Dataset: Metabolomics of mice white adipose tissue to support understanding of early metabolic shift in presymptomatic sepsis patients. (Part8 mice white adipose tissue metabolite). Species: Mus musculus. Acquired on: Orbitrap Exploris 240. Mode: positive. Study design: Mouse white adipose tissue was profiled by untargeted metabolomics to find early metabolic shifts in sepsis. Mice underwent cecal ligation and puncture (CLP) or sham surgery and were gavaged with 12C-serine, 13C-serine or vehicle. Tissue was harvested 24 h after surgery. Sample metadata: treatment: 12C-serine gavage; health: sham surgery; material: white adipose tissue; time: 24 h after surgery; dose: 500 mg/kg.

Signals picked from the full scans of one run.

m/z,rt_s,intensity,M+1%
96.982,102,7.2e4,-
248.113,104,5.5e4,-
127.073,105,3.8e5,-
203.150,105,1.9e5,-
462.825,107,1.9e5,20
484.828,107,1.3e5,16
73.969,108,2.9e5,-
470.811,108,5.6e4,-
119.959,108,1.5e5,-
400.800,108,9.0e4,22
418.811,108,6.0e4,-
81.047,109,1.9e5,-
399.144,109,6.2e4,-
73.969,110,3.1e5,-
72.081,110,5.6e5,-
114.091,111,2.7e5,-
119.959,112,1.4e5,-
265.112,113,2.4e5,-
159.013,113,1.2e5,-
173.961,113,5.4e4,-
256.275,114,5.8e5,13
167.091,114,3.9e5,7
140.143,114,2.8e5,-
173.165,114,1.6e5,-
282.290,114,1.1e5,-
395.411,114,8.6e4,-
325.043,114,6.5e4,-
295.892,114,6.2e4,-
75.044,114,5.6e4,-
431.818,114,1.3e5,-
88.112,116,6.0e4,-
116.071,116,5.8e5,4
130.050,116,5.2e5,6
84.044,116,3.6e5,5
88.076,116,2.3e5,-
145.050,116,1.1e5,-
79.021,116,5.9e4,-
114.091,117,2.7e5,-
212.113,118,3.7e5,-
217.068,118,3.1e5,-
